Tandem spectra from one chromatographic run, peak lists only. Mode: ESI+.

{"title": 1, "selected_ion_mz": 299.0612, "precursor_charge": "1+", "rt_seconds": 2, "m_z": [285.027,268.996,222.900,222.879,222.120,108.989,91.058,80.939,73.048], "abundance": [999,435,273,218,157,131,198,133,151]}

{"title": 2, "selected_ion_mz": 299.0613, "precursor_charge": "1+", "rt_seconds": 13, "m_z": [285.029,283.048,268.996,222.861,125.844,91.058,73.047], "abundance": [999,157,321,234,112,183,132]}

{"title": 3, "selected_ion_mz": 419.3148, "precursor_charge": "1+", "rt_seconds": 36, "m_z": [149.023,85.102,71.086,57.071], "abundance": [904,487,999,486]}

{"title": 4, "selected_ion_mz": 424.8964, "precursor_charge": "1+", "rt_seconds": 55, "m_z": [288.921,220.935,90.977], "abundance": [102,478,999]}

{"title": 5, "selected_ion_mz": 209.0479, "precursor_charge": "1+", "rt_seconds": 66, "m_z": [209.049,163.124,55.935], "abundance": [999,280,493]}

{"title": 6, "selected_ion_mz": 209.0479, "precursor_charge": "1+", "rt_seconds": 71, "m_z": [209.047,184.033,130.982,51.052], "abundance": [999,211,358,174]}

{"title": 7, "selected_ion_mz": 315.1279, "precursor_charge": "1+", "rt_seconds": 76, "m_z": [283.110,247.086,243.070,239.080,225.060,207.049,199.044,187.111,187.074,171.013,168.997,166.981,156.997,154.981,153.002,149.126,142.982,116.966,109.102,98.976,80.946], "abundance": [238,48,271,88,983,102,109,221,65,999,192,59,72,43,45,42,329,507,48,51,46]}

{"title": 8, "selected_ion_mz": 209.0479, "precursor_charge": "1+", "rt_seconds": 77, "m_z": [209.047,127.039], "abundance": [999,382]}

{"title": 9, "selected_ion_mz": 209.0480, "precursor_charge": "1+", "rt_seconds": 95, "m_z": [209.047,203.937,190.982,180.999,116.966], "abundance": [586,999,235,453,310]}

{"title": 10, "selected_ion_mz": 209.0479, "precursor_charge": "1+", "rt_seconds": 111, "m_z": [209.047,203.938,185.929], "abundance": [299,999,390]}

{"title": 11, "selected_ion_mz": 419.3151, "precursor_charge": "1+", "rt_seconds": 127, "m_z": [149.023,85.102,71.086,57.071], "abundance": [893,524,999,540]}

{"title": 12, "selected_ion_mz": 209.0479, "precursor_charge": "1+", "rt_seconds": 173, "m_z": [209.048,203.938,185.927,135.117,81.915,63.003], "abundance": [247,999,290,106,128,107]}

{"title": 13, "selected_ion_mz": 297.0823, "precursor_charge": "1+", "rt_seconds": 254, "m_z": [285.028,283.030,281.052,266.998,253.194,211.148,155.086,145.101,109.029,91.057,73.047], "abundance": [999,873,422,268,950,317,447,396,263,456,409]}

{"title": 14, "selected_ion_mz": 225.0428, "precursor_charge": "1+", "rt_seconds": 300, "m_z": [225.042,197.165,155.119,121.107,84.081,81.070,69.070,52.030], "abundance": [999,147,55,51,44,48,44,42]}

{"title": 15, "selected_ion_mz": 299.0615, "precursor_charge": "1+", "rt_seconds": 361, "m_z": [299.061,285.029,283.029,282.951,281.051,267.259,253.194,225.851,211.148,196.943,145.101,118.934], "abundance": [999,156,214,62,92,57,130,82,108,56,70,56]}

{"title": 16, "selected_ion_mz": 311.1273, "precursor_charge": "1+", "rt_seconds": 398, "m_z": [301.143,283.134,120.981,102.971,84.960], "abundance": [491,120,61,167,999]}

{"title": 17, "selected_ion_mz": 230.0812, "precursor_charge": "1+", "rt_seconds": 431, "m_z": [212.071,184.076,156.081,129.070], "abundance": [286,570,999,115]}

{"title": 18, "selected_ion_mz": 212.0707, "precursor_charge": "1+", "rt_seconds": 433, "m_z": [212.071,184.076,156.081,129.070], "abundance": [106,328,999,171]}

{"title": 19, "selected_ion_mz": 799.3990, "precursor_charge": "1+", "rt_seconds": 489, "m_z": [799.397,781.385,707.331,637.343,618.290,580.990,576.277,574.298,502.243,484.216,482.232,476.227,464.224,414.225,374.209,367.663,358.149,316.135,303.325,177.150], "abundance": [999,92,138,154,93,59,308,130,143,146,58,90,71,65,62,54,62,103,114,59]}

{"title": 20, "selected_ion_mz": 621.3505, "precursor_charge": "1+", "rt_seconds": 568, "m_z": [621.352,603.333,398.231,396.247,316.357,303.328,289.164,218.909,202.037,150.914], "abundance": [999,132,667,66,51,100,94,303,53,48]}

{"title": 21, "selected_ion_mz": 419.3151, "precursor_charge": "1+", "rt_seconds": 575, "m_z": [149.023,85.102,71.086,57.070], "abundance": [772,467,999,501]}

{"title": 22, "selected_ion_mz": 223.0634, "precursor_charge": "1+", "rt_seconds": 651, "m_z": [223.063,218.926,209.012,208.125,207.034,195.116,194.109,193.100,181.101,179.085,167.085,143.085,95.098,91.058,73.047,57.898], "abundance": [649,999,468,648,264,590,398,272,852,486,429,235,207,511,284,174]}

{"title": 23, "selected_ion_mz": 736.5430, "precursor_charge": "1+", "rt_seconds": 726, "m_z": [551.328,495.263,439.204,383.140,222.758,74.097,57.071], "abundance": [54,103,68,58,58,999,143]}

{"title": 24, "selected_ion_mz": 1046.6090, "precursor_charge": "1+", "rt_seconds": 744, "m_z": [1046.613,1028.591,1010.580,933.525,869.508,802.434,762.368,730.448,723.403,712.422,704.427,686.417,659.412,644.411,610.318,589.270,564.307,518.265,497.236,492.249,479.226,407.237,399.229,381.221,319.155,303.314,286.144,218.765], "abundance": [999,111,23,58,20,96,19,100,64,29,79,35,31,19,32,17,28,65,19,148,21,21,37,18,20,17,39,27]}

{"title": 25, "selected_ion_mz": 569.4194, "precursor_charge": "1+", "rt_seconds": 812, "m_z": [303.328,218.450,74.097,57.070], "abundance": [59,241,999,146]}

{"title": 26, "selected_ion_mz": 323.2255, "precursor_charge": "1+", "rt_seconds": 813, "m_z": [323.225,303.323,184.935,155.022,104.954,92.986,56.965], "abundance": [999,78,36,38,36,101,602]}

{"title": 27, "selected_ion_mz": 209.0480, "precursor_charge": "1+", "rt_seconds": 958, "m_z": [209.047,116.690,66.784,55.793,54.798], "abundance": [999,424,426,400,372]}

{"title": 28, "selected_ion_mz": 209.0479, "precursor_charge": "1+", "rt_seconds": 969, "m_z": [209.047,192.984,167.055,125.082,84.887], "abundance": [999,191,246,530,168]}

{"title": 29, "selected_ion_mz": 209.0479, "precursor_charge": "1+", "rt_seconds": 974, "m_z": [209.047,207.033,167.055,125.082,91.058], "abundance": [999,293,193,508,158]}

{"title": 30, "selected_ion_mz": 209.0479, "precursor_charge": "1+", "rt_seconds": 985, "m_z": [209.048,141.859,125.082,73.047], "abundance": [536,187,999,201]}

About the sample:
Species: Bacillus subtilis and Botrytis cinerea
Mass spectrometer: Q Exactive HF
Sample: method: native metabolomics, Q Exactive HF; treatment: co-culture
Dataset: 20220712- Native metabolomics
